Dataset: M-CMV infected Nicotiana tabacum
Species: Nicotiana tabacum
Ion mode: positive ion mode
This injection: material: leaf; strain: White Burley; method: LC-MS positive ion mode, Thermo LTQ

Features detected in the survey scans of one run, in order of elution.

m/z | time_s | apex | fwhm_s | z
269.3 | 295 | 2.8e4 | 2 | -
922.4 | 295 | 1.9e4 | 4 | -
667.5 | 295 | 1.8e4 | 3 | -
308.1 | 295 | 1.7e4 | 5 | -
547.5 | 295 | 1.6e4 | 2 | -
176.1 | 295 | 1.6e4 | 4 | -
666.6 | 295 | 1.4e4 | 3 | -
870.7 | 295 | 1.3e4 | 3 | -
466.3 | 295 | 1.3e4 | 4 | -
585.0 | 295 | 1.2e4 | 4 | -
506.8 | 296 | 4.6e4 | 2 | -
223.1 | 296 | 4.5e4 | 2 | -
286.4 | 296 | 3.5e4 | 4 | -
524.3 | 296 | 3.4e4 | 6 | -
475.5 | 296 | 1.5e4 | 4 | -
523.7 | 296 | 3.4e4 | 4 | -
725.5 | 296 | 2.3e4 | 3 | -
619.8 | 296 | 1.3e4 | 3 | -
467.4 | 296 | 1.2e4 | 7 | -
761.4 | 296 | 4.8e4 | 3 | -
529.5 | 296 | 4.6e4 | 4 | 1
127.1 | 296 | 3.2e4 | 3 | -
764.9 | 296 | 3.1e4 | 4 | -
320.4 | 296 | 2.7e4 | 4 | -
726.6 | 296 | 2.3e4 | 4 | -
462.1 | 296 | 1.7e4 | 6 | -
713.8 | 296 | 1.4e4 | 7 | -
755.8 | 296 | 1.3e4 | 3 | 1
463.4 | 296 | 1.3e4 | 6 | -
624.0 | 296 | 1.2e4 | 4 | 1
313.3 | 297 | 5.0e4 | 3 | -
757.5 | 297 | 2.5e4 | 3 | -
748.3 | 297 | 2.0e4 | 2 | -
959.0 | 297 | 1.8e4 | 4 | -
416.3 | 297 | 1.8e4 | 4 | -
417.3 | 297 | 1.7e4 | 7 | -
607.3 | 297 | 1.5e4 | 3 | -
443.4 | 297 | 1.4e4 | 6 | -
438.6 | 297 | 1.4e4 | 7 | -
440.4 | 297 | 1.3e4 | 3 | -
415.2 | 297 | 1.2e4 | 4 | -
623.4 | 297 | 1.2e4 | 6 | -
321.3 | 297 | 5.6e4 | 4 | -
682.7 | 297 | 5.4e4 | 3 | 1
588.2 | 297 | 5.3e4 | 2 | 1
678.1 | 297 | 4.5e4 | 2 | -
375.4 | 297 | 4.2e4 | 2 | -
731.2 | 297 | 4.1e4 | 4 | 1
227.2 | 297 | 3.8e4 | 2 | -
677.3 | 297 | 3.2e4 | 4 | -
741.8 | 297 | 3.1e4 | 3 | -
709.6 | 297 | 2.9e4 | 2 | -
740.8 | 297 | 2.7e4 | 3 | -
723.7 | 297 | 2.5e4 | 3 | -
418.3 | 297 | 2.4e4 | 2 | -
676.3 | 297 | 2.2e4 | 3 | -
698.9 | 297 | 2.2e4 | 2 | 1
733.2 | 297 | 2.1e4 | 3 | -
724.6 | 297 | 2.0e4 | 3 | -
420.3 | 297 | 1.7e4 | 4 | -
813.7 | 297 | 1.7e4 | 20 | -
419.2 | 297 | 1.5e4 | 6 | -
689.4 | 297 | 1.4e4 | 2 | -
444.3 | 297 | 1.4e4 | 4 | -
719.1 | 297 | 1.4e4 | 3 | -
445.2 | 297 | 1.4e4 | 4 | -
775.8 | 297 | 1.3e4 | 4 | -
432.4 | 297 | 1.3e4 | 3 | -
772.1 | 297 | 1.3e4 | 3 | -
788.6 | 297 | 1.3e4 | 13 | -
664.8 | 297 | 1.2e4 | 12 | -
452.3 | 297 | 1.2e4 | 8 | -
447.3 | 297 | 1.2e4 | 9 | -
734.4 | 298 | 6.0e4 | 2 | 1
730.4 | 298 | 5.4e4 | 3 | -
731.6 | 298 | 4.4e4 | 3 | 1
886.1 | 298 | 3.3e4 | 3 | -
686.4 | 298 | 2.3e4 | 3 | 1
615.6 | 298 | 1.9e4 | 3 | -
247.3 | 298 | 1.9e4 | 5 | -
880.8 | 298 | 1.9e4 | 3 | -
555.4 | 298 | 1.7e4 | 3 | -
554.5 | 298 | 1.7e4 | 2 | -
461.3 | 298 | 1.7e4 | 3 | -
563.3 | 298 | 1.5e4 | 2 | -
882.2 | 298 | 1.3e4 | 5 | -
738.5 | 298 | 1.2e4 | 2 | -
368.1 | 298 | 5.9e4 | 2 | -
733.7 | 298 | 4.0e4 | 4 | -
653.5 | 298 | 2.1e4 | 5 | -
542.2 | 298 | 1.7e4 | 2 | -
170.1 | 298 | 1.5e4 | 17 | -
727.2 | 298 | 1.4e4 | 5 | -
486.3 | 298 | 1.2e4 | 5 | -
276.4 | 298 | 1.2e4 | 3 | -
401.4 | 299 | 3.1e4 | 2 | -
547.3 | 299 | 2.3e4 | 3 | -
219.2 | 299 | 2.1e4 | 4 | -
248.2 | 299 | 2.1e4 | 3 | -
294.4 | 299 | 1.7e4 | 5 | -
523.3 | 299 | 1.6e4 | 7 | -
139.1 | 299 | 1.2e4 | 16 | -
617.5 | 299 | 3.0e4 | 4 | -
879.7 | 299 | 2.0e4 | 5 | -
583.6 | 299 | 1.7e4 | 3 | -
175.1 | 299 | 1.5e4 | 3 | -
343.4 | 299 | 4.4e4 | 2 | -
501.4 | 299 | 4.2e4 | 2 | -
300.2 | 299 | 2.9e4 | 4 | -
575.2 | 299 | 2.4e4 | 2 | -
569.5 | 299 | 2.2e4 | 2 | 1
871.5 | 299 | 1.5e4 | 3 | -
584.5 | 299 | 1.4e4 | 4 | -
861.9 | 299 | 1.2e4 | 4 | -
235.2 | 300 | 5.0e4 | 2 | -
346.3 | 300 | 4.9e4 | 5 | -
232.0 | 300 | 3.2e4 | 2 | -
236.1 | 300 | 3.0e4 | 2 | -
464.4 | 300 | 2.4e4 | 2 | -
92.1 | 300 | 1.9e4 | 11 | -
884.4 | 300 | 1.8e4 | 1 | -
308.5 | 300 | 1.5e4 | 4 | -
364.4 | 300 | 1.5e4 | 16 | -
212.3 | 300 | 1.4e4 | 4 | -
702.0 | 300 | 1.4e4 | 5 | -
318.2 | 300 | 1.2e4 | 2 | -
183.2 | 300 | 7.0e4 | 2 | -
612.2 | 300 | 2.9e4 | 3 | 1
812.6 | 300 | 2.7e4 | 21 | -
315.6 | 300 | 2.5e4 | 5 | -
184.1 | 300 | 2.3e4 | 10 | -
324.2 | 300 | 1.7e4 | 4 | -
298.3 | 300 | 1.7e4 | 5 | -
449.4 | 300 | 1.6e4 | 4 | -
322.0 | 301 | 5.8e4 | 4 | -
461.4 | 301 | 2.5e4 | 2 | 1
457.4 | 301 | 2.4e4 | 2 | -
414.5 | 301 | 1.8e4 | 2 | -
103.1 | 301 | 1.7e4 | 5 | -
844.7 | 301 | 1.5e4 | 6 | 1
909.5 | 301 | 1.4e4 | 5 | -
453.4 | 301 | 1.4e4 | 9 | -
651.6 | 301 | 1.2e4 | 4 | -
340.1 | 301 | 6.7e4 | 3 | -
266.1 | 301 | 4.7e4 | 2 | 1
291.3 | 301 | 2.8e4 | 2 | -
520.0 | 301 | 1.7e4 | 2 | -
177.1 | 301 | 1.3e4 | 10 | -
244.2 | 302 | 5.8e4 | 2 | -
271.3 | 302 | 3.3e4 | 3 | -
599.5 | 302 | 2.9e4 | 10 | 1
692.7 | 302 | 2.8e4 | 3 | -
386.2 | 302 | 2.4e4 | 3 | -
272.3 | 302 | 2.4e4 | 5 | -
429.3 | 302 | 2.2e4 | 5 | -
265.5 | 302 | 1.7e4 | 7 | -
683.1 | 302 | 1.7e4 | 4 | -
718.4 | 302 | 1.6e4 | 2 | -
698.7 | 302 | 6.9e4 | 3 | -
693.6 | 302 | 5.3e4 | 3 | 1
237.2 | 302 | 2.2e4 | 8 | -
730.7 | 302 | 2.2e4 | 2 | -
697.3 | 302 | 1.9e4 | 5 | -
273.3 | 302 | 1.6e4 | 12 | -
430.3 | 302 | 1.5e4 | 6 | -
699.0 | 303 | 6.4e4 | 4 | 1
384.3 | 303 | 3.6e4 | 2 | -
327.2 | 303 | 3.3e4 | 4 | -
251.2 | 303 | 2.1e4 | 2 | -
665.4 | 303 | 1.8e4 | 3 | -
834.7 | 303 | 1.7e4 | 17 | -
412.3 | 303 | 1.5e4 | 4 | -
992.1 | 303 | 1.3e4 | 2 | -
360.3 | 303 | 7.0e4 | 2 | -
344.3 | 303 | 6.7e4 | 5 | -
352.2 | 303 | 6.1e4 | 2 | -
318.4 | 303 | 5.2e4 | 2 | -
349.3 | 303 | 3.7e4 | 3 | -
670.4 | 303 | 2.5e4 | 3 | -
428.6 | 303 | 1.5e4 | 6 | -
689.2 | 303 | 1.5e4 | 4 | -
666.6 | 303 | 1.5e4 | 2 | -
610.3 | 303 | 1.4e4 | 8 | -
706.4 | 303 | 1.3e4 | 4 | -
642.0 | 303 | 1.3e4 | 3 | -
365.4 | 303 | 3.2e4 | 3 | -
313.2 | 303 | 2.9e4 | 4 | -
963.9 | 303 | 2.8e4 | 3 | -
293.2 | 303 | 2.7e4 | 4 | -
671.2 | 303 | 2.0e4 | 2 | -
314.3 | 303 | 1.9e4 | 3 | -
478.4 | 303 | 1.8e4 | 3 | 1
284.4 | 304 | 6.0e4 | 2 | -
638.1 | 304 | 6.0e4 | 2 | 1
643.5 | 304 | 5.1e4 | 2 | 1
432.2 | 304 | 4.6e4 | 1 | 1
640.3 | 304 | 2.0e4 | 3 | -
299.4 | 304 | 1.9e4 | 12 | -
166.1 | 304 | 1.7e4 | 8 | -
637.4 | 304 | 1.6e4 | 12 | -
458.1 | 304 | 6.6e4 | 1 | -
480.4 | 304 | 2.5e4 | 2 | -
489.5 | 304 | 2.0e4 | 3 | -
491.4 | 304 | 1.6e4 | 3 | -
486.2 | 304 | 1.4e4 | 3 | -
440.4 | 304 | 1.3e4 | 5 | -
410.4 | 304 | 1.3e4 | 3 | -
312.2 | 305 | 6.3e4 | 2 | -
598.3 | 305 | 4.2e4 | 3 | -
603.5 | 305 | 3.1e4 | 2 | 1
297.2 | 305 | 2.8e4 | 8 | -
904.0 | 305 | 2.7e4 | 4 | -
397.5 | 305 | 1.9e4 | 4 | -
423.3 | 305 | 1.8e4 | 5 | -
713.6 | 305 | 1.7e4 | 3 | -
489.0 | 305 | 1.3e4 | 5 | -
402.4 | 305 | 2.5e4 | 5 | -
250.2 | 305 | 2.4e4 | 4 | -
179.2 | 305 | 1.7e4 | 11 | -
425.4 | 305 | 1.4e4 | 8 | -
502.2 | 306 | 6.2e4 | 3 | -
504.2 | 306 | 5.1e4 | 2 | 1
682.3 | 306 | 1.5e4 | 3 | -
222.2 | 306 | 1.4e4 | 6 | -
840.2 | 306 | 1.3e4 | 2 | -
398.3 | 306 | 1.2e4 | 5 | -
855.4 | 306 | 1.2e4 | 3 | -
359.4 | 306 | 5.9e4 | 2 | -
381.4 | 306 | 3.5e4 | 2 | -
655.3 | 306 | 1.7e4 | 8 | -
243.3 | 306 | 1.6e4 | 3 | -
701.4 | 306 | 1.6e4 | 4 | -
382.3 | 306 | 1.5e4 | 7 | -
539.4 | 306 | 1.3e4 | 5 | -
859.8 | 306 | 1.3e4 | 4 | -
350.2 | 306 | 4.3e4 | 2 | -
320.3 | 306 | 3.8e4 | 2 | -
319.4 | 306 | 3.3e4 | 2 | -
879.6 | 306 | 3.1e4 | 2 | -
258.2 | 306 | 2.5e4 | 2 | -
710.2 | 306 | 2.1e4 | 3 | -
739.5 | 306 | 2.1e4 | 2 | -
212.2 | 306 | 2.0e4 | 2 | -
716.6 | 306 | 1.9e4 | 3 | -
711.1 | 306 | 1.9e4 | 4 | -
418.3 | 306 | 1.8e4 | 2 | -
723.8 | 306 | 1.8e4 | 10 | -
674.6 | 306 | 1.7e4 | 3 | -
267.3 | 306 | 1.7e4 | 2 | -
859.4 | 306 | 1.7e4 | 3 | -
470.4 | 306 | 1.5e4 | 8 | -
567.5 | 306 | 1.5e4 | 3 | -
417.3 | 306 | 1.4e4 | 11 | -
290.3 | 306 | 1.3e4 | 6 | -
620.7 | 306 | 1.3e4 | 3 | -
263.3 | 306 | 1.2e4 | 5 | -
676.6 | 306 | 1.2e4 | 4 | -
178.1 | 306 | 1.2e4 | 7 | -
254.2 | 307 | 3.1e4 | 4 | -
734.0 | 307 | 3.0e4 | 2 | -
122.2 | 307 | 2.0e4 | 5 | -
259.3 | 307 | 1.8e4 | 4 | -
616.7 | 307 | 1.7e4 | 5 | -
901.6 | 307 | 1.6e4 | 8 | -
659.5 | 307 | 6.5e4 | 2 | -
315.1 | 307 | 4.7e4 | 2 | -
316.3 | 307 | 3.4e4 | 3 | -
286.4 | 307 | 3.2e4 | 5 | -
667.4 | 307 | 2.8e4 | 4 | -
644.5 | 307 | 2.5e4 | 2 | -
615.6 | 307 | 2.5e4 | 5 | -
283.3 | 307 | 1.9e4 | 13 | -
941.7 | 307 | 1.6e4 | 4 | -
610.9 | 307 | 1.5e4 | 5 | -
331.4 | 308 | 6.9e4 | 4 | -
854.9 | 308 | 2.9e4 | 2 | -
747.0 | 308 | 2.8e4 | 3 | -
750.2 | 308 | 2.7e4 | 2 | -
593.6 | 308 | 2.6e4 | 3 | -
946.8 | 308 | 2.6e4 | 2 | -
768.3 | 308 | 2.5e4 | 5 | -
940.1 | 308 | 2.1e4 | 2 | -
945.6 | 308 | 2.1e4 | 2 | -
435.6 | 308 | 2.0e4 | 4 | -
511.5 | 308 | 1.8e4 | 3 | -
506.3 | 308 | 1.5e4 | 4 | -
736.2 | 308 | 1.5e4 | 4 | -
783.5 | 308 | 1.4e4 | 5 | -
759.0 | 308 | 5.6e4 | 2 | 1
757.1 | 308 | 5.0e4 | 2 | -
846.9 | 308 | 4.8e4 | 2 | -
446.2 | 308 | 3.1e4 | 2 | 1
460.3 | 308 | 3.1e4 | 2 | 1
253.3 | 308 | 3.0e4 | 3 | -
816.0 | 308 | 2.9e4 | 2 | 1
853.2 | 308 | 2.7e4 | 5 | -
415.4 | 308 | 2.6e4 | 3 | -
474.3 | 308 | 2.1e4 | 1 | -
903.5 | 308 | 2.1e4 | 4 | -
149.0 | 308 | 2.1e4 | 7 | -
850.4 | 308 | 1.7e4 | 4 | -
453.4 | 308 | 1.7e4 | 3 | -
807.1 | 308 | 1.7e4 | 2 | -
867.6 | 308 | 1.5e4 | 2 | -
705.6 | 308 | 1.5e4 | 2 | -
765.4 | 308 | 1.4e4 | 2 | -
239.2 | 308 | 7.1e4 | 2 | -
489.4 | 308 | 5.9e4 | 2 | -
502.3 | 308 | 5.7e4 | 2 | -
799.7 | 308 | 4.2e4 | 2 | 1
484.1 | 308 | 4.1e4 | 2 | -
231.2 | 308 | 3.5e4 | 2 | -
794.3 | 308 | 3.1e4 | 2 | -
269.2 | 308 | 2.9e4 | 2 | -
416.2 | 308 | 2.6e4 | 4 | -
421.4 | 308 | 1.9e4 | 5 | -
247.3 | 308 | 1.6e4 | 7 | -
755.3 | 308 | 1.6e4 | 10 | -
799.0 | 308 | 1.3e4 | 3 | -
501.4 | 308 | 1.3e4 | 2 | -
663.1 | 309 | 6.7e4 | 1 | 1
217.1 | 309 | 6.4e4 | 2 | -
335.3 | 309 | 5.6e4 | 2 | -
665.2 | 309 | 4.8e4 | 3 | -
357.3 | 309 | 4.5e4 | 2 | -
673.5 | 309 | 3.6e4 | 3 | -
725.1 | 309 | 2.8e4 | 1 | -
285.2 | 309 | 2.7e4 | 2 | -
336.4 | 309 | 2.6e4 | 8 | -
668.3 | 309 | 2.1e4 | 4 | -
964.9 | 309 | 2.0e4 | 3 | 1
777.7 | 309 | 1.3e4 | 5 | -
749.6 | 309 | 1.3e4 | 5 | -
617.2 | 309 | 5.9e4 | 3 | -
257.2 | 309 | 3.9e4 | 3 | -
611.7 | 309 | 2.7e4 | 3 | -
172.2 | 309 | 2.4e4 | 3 | -
233.2 | 309 | 2.0e4 | 9 | -
862.4 | 309 | 1.4e4 | 4 | -
685.9 | 309 | 1.4e4 | 5 | -
692.6 | 309 | 1.3e4 | 4 | -
617.6 | 310 | 6.5e4 | 3 | 1
713.1 | 310 | 5.5e4 | 2 | 1
966.7 | 310 | 3.7e4 | 2 | -
443.2 | 310 | 2.9e4 | 3 | 1
399.5 | 310 | 1.4e4 | 3 | -
715.4 | 310 | 2.6e4 | 8 | -
399.9 | 310 | 2.2e4 | 4 | -
388.4 | 310 | 1.8e4 | 5 | -
686.9 | 310 | 1.7e4 | 3 | -
932.6 | 310 | 1.4e4 | 5 | -
369.5 | 311 | 5.3e4 | 3 | -
275.3 | 311 | 5.0e4 | 3 | -
367.4 | 311 | 4.4e4 | 3 | -
400.3 | 311 | 3.6e4 | 3 | -
405.3 | 311 | 2.2e4 | 4 | -
878.3 | 311 | 1.9e4 | 6 | -
768.6 | 311 | 1.9e4 | 5 | -
471.3 | 311 | 1.6e4 | 3 | -
562.2 | 311 | 1.5e4 | 5 | -
720.8 | 311 | 1.2e4 | 4 | -
717.3 | 311 | 2.7e4 | 3 | -
635.5 | 311 | 2.3e4 | 3 | -
767.6 | 311 | 1.8e4 | 6 | -
695.6 | 311 | 1.8e4 | 2 | -
601.3 | 311 | 1.7e4 | 17 | -
863.4 | 311 | 1.6e4 | 5 | -
982.4 | 311 | 1.5e4 | 5 | -
735.6 | 311 | 1.5e4 | 8 | -
730.1 | 311 | 1.3e4 | 3 | -
215.2 | 311 | 1.3e4 | 5 | -
513.4 | 311 | 1.3e4 | 10 | -
859.5 | 311 | 1.2e4 | 8 | -
238.2 | 311 | 5.4e4 | 2 | -
413.3 | 311 | 3.0e4 | 3 | -
409.4 | 311 | 2.7e4 | 3 | -
992.7 | 311 | 2.5e4 | 3 | -
404.2 | 311 | 2.5e4 | 2 | -
721.6 | 311 | 2.4e4 | 3 | -
246.2 | 311 | 2.1e4 | 5 | -
773.7 | 311 | 1.9e4 | 15 | 1
716.5 | 311 | 1.8e4 | 4 | -
313.4 | 311 | 1.8e4 | 4 | -
878.1 | 311 | 1.8e4 | 9 | -
571.3 | 311 | 1.7e4 | 5 | -
466.2 | 311 | 1.7e4 | 3 | 1
461.8 | 311 | 1.4e4 | 6 | -
731.2 | 311 | 1.3e4 | 4 | -
464.3 | 312 | 3.1e4 | 2 | -
387.4 | 312 | 2.9e4 | 3 | -
907.3 | 312 | 2.9e4 | 2 | -
216.2 | 312 | 2.5e4 | 7 | -
767.3 | 312 | 2.4e4 | 5 | -
229.2 | 312 | 2.1e4 | 7 | -
693.7 | 312 | 2.0e4 | 7 | -
469.5 | 312 | 1.8e4 | 5 | -
465.4 | 312 | 1.6e4 | 3 | -
950.6 | 312 | 1.3e4 | 7 | -
785.3 | 312 | 1.3e4 | 3 | -
310.3 | 312 | 6.4e4 | 2 | -
